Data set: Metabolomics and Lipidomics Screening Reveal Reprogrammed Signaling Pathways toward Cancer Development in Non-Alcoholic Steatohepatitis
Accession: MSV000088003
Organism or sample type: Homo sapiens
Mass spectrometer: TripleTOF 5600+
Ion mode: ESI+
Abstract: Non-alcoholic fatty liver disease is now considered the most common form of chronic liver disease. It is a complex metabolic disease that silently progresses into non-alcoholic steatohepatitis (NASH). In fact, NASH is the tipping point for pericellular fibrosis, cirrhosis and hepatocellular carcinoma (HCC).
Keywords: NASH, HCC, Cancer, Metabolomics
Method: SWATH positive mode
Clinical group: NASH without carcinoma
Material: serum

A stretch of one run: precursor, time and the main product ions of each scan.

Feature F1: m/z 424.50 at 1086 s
m/z|Height
97.0641|13
133.0877|15
151.0966|24
177.1274|16
266.2846|22
319.2838|82
320.2898|19
336.3082|27
357.2397|29
367.3018|21
377.2856|17
395.2953|100
396.2977|25
397.2994|14
407.2823|13
413.3030|54
414.3087|16
420.2846|15

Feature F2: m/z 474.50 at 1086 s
m/z|Height
60.0819|7
86.0969|22
104.1071|91
105.1106|12
124.9996|39
166.0626|23
181.0256|34
184.0735|100
185.0742|8
240.1000|39
339.2879|29
341.0189|8
429.3323|9
447.3462|8
461.3159|8
462.2979|15
463.3079|8
466.2967|21

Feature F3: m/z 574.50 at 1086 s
m/z|Height
104.1081|12
184.0744|2
227.2019|3
466.2980|6
501.2402|38
502.2407|13
503.2410|8
520.3202|2
522.3553|11
523.3605|4
559.2950|3
559.4766|4
560.3119|100
561.3179|61
562.3168|25
563.3181|9

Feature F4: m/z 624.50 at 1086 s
m/z|Height
227.2000|30
355.0704|40
501.2414|21
518.2986|19
544.3384|33
560.3105|100
561.3095|38
562.3164|16
583.4103|16
605.3669|19
610.1842|62
611.1835|38
612.1732|32
615.4384|23
618.2678|16
619.4899|24
621.3596|46
622.3659|23

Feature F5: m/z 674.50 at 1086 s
m/z|Height
221.0872|15
341.0223|22
429.0878|23
518.3019|18
520.3187|29
544.3459|17
560.3123|85
561.3113|24
643.4559|19
655.3360|17
658.4305|20
660.4910|93
661.4844|35
665.3835|100
666.3893|38
667.3840|16
671.4678|19
672.4510|26

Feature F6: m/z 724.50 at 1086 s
m/z|Height
184.0723|54
518.2973|26
520.3049|34
522.3418|17
560.3121|100
561.3149|21
701.3787|20
703.5755|21
704.5189|95
705.5209|38
706.5248|19
709.4120|98
710.4172|41
711.4182|27
712.3756|16
713.1056|18
715.4812|26
716.4886|16

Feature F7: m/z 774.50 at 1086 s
m/z|Height
184.0726|56
185.0759|6
518.2943|5
560.3055|12
561.3160|3
737.4577|5
753.4377|17
754.4469|7
756.5448|8
758.2176|5
758.5650|100
759.5703|53
760.2271|5
760.5762|35
761.5840|13
762.5779|4
769.4744|5
770.4709|4

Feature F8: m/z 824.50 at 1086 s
m/z|Height
184.0730|40
518.3086|27
520.3185|15
560.3057|51
561.3084|17
761.4512|16
804.5494|22
805.5535|12
806.5615|49
807.5848|12
808.5803|44
809.5639|14
810.5972|26
816.5855|16
817.5736|12
820.5286|100
821.5341|45
822.5333|18

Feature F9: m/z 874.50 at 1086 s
m/z|Height
459.1836|14
475.1625|15
501.2325|15
502.3252|17
518.3125|22
520.3197|33
521.3235|13
544.3361|46
545.3389|18
560.3073|100
561.3052|26
562.3096|11
850.5666|11
856.4669|17
858.5177|15
864.5884|20
865.5727|15
868.4915|15

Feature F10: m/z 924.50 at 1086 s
m/z|Height
475.1556|19
480.3400|12
482.3571|11
502.3211|26
503.3183|11
504.3396|40
505.3387|10
518.2971|62
519.3062|20
520.3146|52
521.3171|19
544.3301|36
545.3463|11
560.3116|100
561.3140|39
562.3096|23
915.9700|14
922.0291|11

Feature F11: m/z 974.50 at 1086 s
m/z|Height
480.3441|12
502.3245|8
504.3397|15
518.2950|23
520.3115|37
521.3171|11
522.3527|29
523.3602|8
544.3356|43
545.3418|10
560.3102|100
561.3146|24
562.3065|13
958.5284|12
959.6758|11
961.6860|11
972.6053|8
972.6533|11

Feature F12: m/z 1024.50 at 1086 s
m/z|Height
480.3340|16
504.3415|10
518.3033|34
520.3198|32
522.3593|36
523.3587|11
544.3382|42
545.3421|14
560.3130|100
561.3126|35
562.3115|16
1001.6826|98
1002.7072|46
1003.7045|66
1004.7042|31
1005.7397|10
1013.6160|11
1016.6639|20
